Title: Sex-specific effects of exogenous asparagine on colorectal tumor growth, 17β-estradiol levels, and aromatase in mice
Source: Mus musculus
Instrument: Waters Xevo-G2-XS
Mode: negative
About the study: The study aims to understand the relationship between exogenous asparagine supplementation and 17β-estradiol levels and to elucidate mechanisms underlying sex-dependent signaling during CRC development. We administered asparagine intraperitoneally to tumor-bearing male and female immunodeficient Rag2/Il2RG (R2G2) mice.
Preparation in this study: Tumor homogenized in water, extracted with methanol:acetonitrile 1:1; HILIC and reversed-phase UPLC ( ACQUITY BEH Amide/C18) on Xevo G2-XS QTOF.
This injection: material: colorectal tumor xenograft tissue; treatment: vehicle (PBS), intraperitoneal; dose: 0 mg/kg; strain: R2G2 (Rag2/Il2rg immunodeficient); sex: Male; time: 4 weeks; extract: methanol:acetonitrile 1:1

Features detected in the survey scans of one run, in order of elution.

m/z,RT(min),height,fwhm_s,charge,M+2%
301.216,0.65,1.5e5,2,1,-
303.549,0.65,1.4e5,3,-,-
362.235,0.65,4.3e4,2,1,5
282.557,0.65,3.8e4,2,-,-
283.567,0.65,3.7e4,2,-,-
561.485,0.65,2.5e4,3,1,-
405.009,0.65,2.1e4,3,1,-
563.501,0.65,1.8e4,3,1,-
583.469,0.65,1.3e4,4,1,-
629.451,0.65,1.3e4,3,1,-
279.235,0.66,3.7e6,2,-,-
280.235,0.66,1.3e6,3,-,-
279.537,0.66,1.3e5,2,-,-
280.541,0.66,5.5e4,2,-,-
279.708,0.66,2.2e4,2,-,-
267.231,0.66,1.9e4,3,1,-
269.247,0.66,1.2e4,3,-,-
200.012,0.66,1.9e5,3,1,4
559.470,0.66,1.7e4,3,1,-
507.250,0.66,1.4e4,2,1,13
360.218,0.66,1.0e4,2,1,-
255.232,0.67,2.4e6,3,1,2
253.215,0.67,1.4e6,3,1,-
277.217,0.67,3.7e5,2,1,-
193.088,0.67,2.1e5,2,1,-
255.520,0.67,5.5e4,3,1,-
256.398,0.67,3.9e4,2,-,-
253.502,0.67,2.8e4,2,-,-
483.250,0.67,1.8e4,2,1,11
459.249,0.67,1.1e4,2,1,-
251.199,0.67,2.6e4,3,1,-
535.472,0.67,1.1e4,3,1,-
211.035,0.68,7.0e4,3,-,-
267.111,0.68,5.0e4,3,1,-
241.214,0.68,2.6e4,3,1,-
227.200,0.69,3.6e5,2,1,-
185.117,0.69,6.5e4,2,1,-
225.186,0.70,1.6e5,2,1,-
249.184,0.70,2.5e4,2,1,-
182.044,0.70,9.7e3,3,-,-
270.054,0.70,2.1e4,3,1,6
223.168,0.71,3.5e5,2,1,-
213.183,0.71,9.7e3,2,-,-
297.053,0.71,9.0e3,2,1,-
865.502,0.71,1.3e6,2,1,27
228.043,0.71,3.5e4,2,-,-
865.799,0.71,2.7e4,1,-,-
914.636,0.71,1.3e4,2,1,-
916.649,0.71,9.9e3,2,1,22
685.525,0.71,8.4e3,2,1,-
199.170,0.72,1.1e6,2,1,1
841.501,0.72,4.4e5,2,1,-
888.619,0.72,3.9e5,2,1,26
843.514,0.72,2.5e5,2,1,-
886.605,0.72,2.4e5,2,1,-
869.529,0.72,1.1e5,2,1,25
197.155,0.72,2.2e5,1,1,-
845.529,0.72,1.9e5,2,1,27
860.588,0.72,3.0e4,2,1,-
862.600,0.72,1.9e4,2,1,-
199.421,0.72,1.7e4,1,-,-
884.588,0.72,1.3e4,2,1,-
873.558,0.72,9.8e3,2,-,-
839.484,0.72,8.2e3,2,1,-
277.180,0.73,2.1e6,1,1,-
819.805,0.73,6.8e4,2,-,-
817.790,0.73,4.7e4,2,-,-
277.480,0.73,4.4e4,1,-,-
205.158,0.73,2.1e4,2,1,-
820.034,0.73,1.6e4,1,-,-
818.018,0.73,9.3e3,1,-,-
819.514,0.73,2.3e6,2,1,-
817.498,0.73,1.8e6,2,1,-
795.518,0.73,9.2e5,2,1,-
793.498,0.73,8.7e5,2,1,-
797.529,0.73,4.9e5,2,1,-
799.546,0.73,2.6e5,2,1,-
791.486,0.73,2.1e5,2,-,-
815.484,0.73,2.8e4,2,1,-
266.031,0.73,2.7e4,2,-,-
793.786,0.73,1.0e4,1,-,-
827.576,0.73,8.4e3,3,1,-
773.532,0.74,2.9e6,2,1,-
771.516,0.74,2.7e6,2,1,-
769.499,0.74,1.3e6,2,-,-
778.516,0.74,6.5e5,1,1,10
801.557,0.74,1.1e5,2,-,-
773.815,0.74,1.0e5,1,-,-
771.800,0.74,9.7e4,1,-,-
767.484,0.74,9.1e4,3,-,-
243.043,0.74,5.5e4,2,-,-
769.782,0.74,4.3e4,1,-,-
772.019,0.74,3.9e4,1,-,-
774.035,0.74,3.7e4,1,-,-
745.778,0.74,3.1e4,1,-,-
485.338,0.74,2.0e4,2,1,16
341.158,0.74,8.1e3,2,-,-
745.502,0.74,1.0e6,3,1,-
776.517,0.74,3.7e5,1,-,-
743.487,0.74,2.8e5,3,-,-
